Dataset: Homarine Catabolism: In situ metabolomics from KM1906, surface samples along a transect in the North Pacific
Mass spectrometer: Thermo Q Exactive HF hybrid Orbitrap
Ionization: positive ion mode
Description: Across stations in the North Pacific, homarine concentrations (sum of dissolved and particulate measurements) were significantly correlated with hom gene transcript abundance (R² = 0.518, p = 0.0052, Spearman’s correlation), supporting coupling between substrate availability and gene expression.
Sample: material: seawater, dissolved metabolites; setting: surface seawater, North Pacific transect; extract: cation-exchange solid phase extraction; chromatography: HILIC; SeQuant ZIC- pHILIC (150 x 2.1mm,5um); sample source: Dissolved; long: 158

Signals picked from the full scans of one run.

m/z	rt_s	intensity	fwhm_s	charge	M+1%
73.077	1303	1.6e4	52	-	-
240.142	1303	1.5e4	11	-	-
128.093	1304	2.0e4	56	-	-
101.060	1305	2.1e4	60	-	-
182.027	1305	1.7e4	30	-	-
261.121	1305	1.6e4	13	-	-
174.113	1306	2.2e4	58	-	-
89.060	1306	1.9e4	31	-	-
71.050	1306	1.8e4	45	-	-
195.122	1306	1.6e4	9	-	-
420.332	1307	1.9e4	121	-	-
399.028	1307	1.8e4	10	-	-
136.076	1307	1.6e4	19	-	-
100.025	1308	2.4e4	98	-	-
159.157	1308	1.7e4	8	-	-
170.154	1308	1.5e4	11	-	-
479.863	1308	1.5e4	14	-	-
139.075	1308	2.1e4	46	-	-
214.255	1308	1.7e4	5	-	-
220.932	1308	1.7e4	14	-	-
335.979	1308	1.7e4	6	-	-
198.149	1309	2.1e4	36	-	-
230.140	1310	2.0e4	7	-	-
215.164	1310	2.0e4	12	-	-
156.138	1311	1.9e4	44	-	-
265.177	1311	1.9e4	55	-	-
98.061	1311	1.8e4	17	-	-
246.923	1311	1.6e4	36	-	-
77.039	1312	5.9e4	18	-	-
338.870	1312	1.6e4	8	-	-
217.097	1312	1.6e4	8	-	-
173.081	1313	1.9e4	16	-	-
274.994	1313	1.8e4	9	-	-
178.123	1313	1.7e4	6	-	-
210.196	1313	1.6e4	10	-	-
185.154	1313	1.6e4	8	-	-
179.064	1314	2.1e4	27	-	-
378.875	1315	1.7e4	19	-	-
